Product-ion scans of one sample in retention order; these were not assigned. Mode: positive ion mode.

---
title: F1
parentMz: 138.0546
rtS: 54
moz: [90.948, 95.051, 105.048, 114.969, 115.949, 124.968, 126.045, 135.051, 138.058]
height: [0.053, 0.060, 0.065, 0.075, 0.055, 0.048, 1.000, 0.163, 0.531]

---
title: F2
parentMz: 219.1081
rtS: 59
moz: [87.086, 90.055, 132.973, 143.040, 173.119, 184.094, 194.943, 202.103, 203.117, 217.103]
height: [0.079, 0.187, 0.061, 0.095, 0.049, 0.067, 0.061, 0.213, 0.059, 1.000]

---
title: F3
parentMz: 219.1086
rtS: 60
moz: [90.055, 112.991, 130.051, 134.083, 154.947, 184.094, 186.173, 200.128, 202.079, 202.107, 217.106, 219.107]
height: [0.111, 0.088, 0.078, 0.075, 0.069, 0.124, 0.114, 0.082, 0.101, 0.137, 1.000, 0.405]

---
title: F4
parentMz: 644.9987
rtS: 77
moz: [205.090, 228.044, 233.065, 300.074, 390.841, 394.900, 398.134, 410.879, 421.158, 426.710, 430.857, 458.012, 460.796, 481.137, 501.127, 526.929, 541.833, 563.029, 566.906, 582.435]
height: [0.818, 0.636, 0.666, 0.485, 0.757, 0.545, 0.848, 0.515, 0.788, 0.848, 0.576, 0.970, 0.606, 0.545, 1.000, 0.515, 0.485, 0.606, 0.879, 0.818]

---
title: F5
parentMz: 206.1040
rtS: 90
moz: [91.054, 101.003, 118.067, 130.068, 131.071, 143.071, 146.062, 147.056, 149.137, 164.069, 170.061, 177.052, 188.070, 189.053, 189.074, 190.077]
height: [0.071, 0.094, 0.257, 0.084, 0.084, 0.055, 0.391, 0.047, 0.050, 0.050, 0.123, 0.092, 1.000, 0.055, 0.063, 0.089]

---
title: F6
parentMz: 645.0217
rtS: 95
moz: [260.852, 376.875, 455.094, 478.831, 519.514, 525.200, 530.622, 558.421, 641.497, 645.014]
height: [0.214, 0.238, 0.159, 0.214, 0.214, 0.214, 0.135, 0.198, 0.151, 1.000]

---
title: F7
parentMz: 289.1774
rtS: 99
moz: [90.901, 101.060, 105.054, 107.047, 150.117, 164.925, 178.096, 182.085, 185.094, 188.119, 189.133, 211.973, 230.137, 235.065, 252.078, 286.825, 287.162, 289.181]
height: [0.104, 0.084, 0.101, 0.074, 0.081, 0.074, 0.064, 0.104, 0.088, 0.104, 0.145, 0.108, 0.074, 0.054, 0.054, 0.071, 0.081, 1.000]

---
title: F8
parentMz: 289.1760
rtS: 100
moz: [101.060, 119.086, 179.069, 185.120, 189.123, 204.954, 228.207, 233.158, 233.950, 237.096, 238.177, 243.836, 247.883, 259.962, 276.977, 289.176]
height: [0.050, 0.055, 0.070, 0.050, 0.052, 0.070, 0.094, 0.068, 0.037, 0.090, 0.079, 0.055, 0.044, 0.055, 0.063, 1.000]

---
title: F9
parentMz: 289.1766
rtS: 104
moz: [98.064, 101.057, 118.090, 172.077, 174.118, 189.122, 192.990, 201.028, 215.028, 220.925, 230.932, 239.086, 248.955, 265.012, 270.083, 271.166, 272.189, 289.176]
height: [0.044, 0.125, 0.026, 0.055, 0.028, 0.061, 0.037, 0.037, 0.031, 0.031, 0.049, 0.032, 0.035, 0.066, 0.024, 0.032, 0.028, 1.000]

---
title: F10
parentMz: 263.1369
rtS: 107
moz: [261.130, 263.135]
height: [1.000, 0.311]

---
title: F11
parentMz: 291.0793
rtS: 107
moz: [101.060, 115.004, 149.059, 149.105, 159.037, 173.121, 177.046, 187.885, 189.123, 190.120, 200.051, 210.081, 216.866, 221.026, 221.065, 236.882, 246.119, 262.068, 280.054, 289.092, 289.178, 291.082]
height: [0.101, 0.105, 0.144, 0.101, 0.075, 0.085, 0.088, 0.072, 0.098, 0.095, 0.134, 0.091, 0.088, 0.085, 0.075, 0.091, 0.118, 0.121, 0.127, 0.265, 1.000, 0.533]

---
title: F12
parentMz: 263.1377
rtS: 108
moz: [261.131, 263.137]
height: [1.000, 0.250]

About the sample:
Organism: Homo sapiens
Instrument: maXis
Preparation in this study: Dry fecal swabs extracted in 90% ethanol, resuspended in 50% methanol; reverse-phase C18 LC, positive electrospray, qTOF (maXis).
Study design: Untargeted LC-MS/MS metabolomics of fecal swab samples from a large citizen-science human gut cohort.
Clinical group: unhealthy (not otherwise specified)
Extract: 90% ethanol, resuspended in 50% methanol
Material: feces
Dataset: AmericanGut3K dataset
Repository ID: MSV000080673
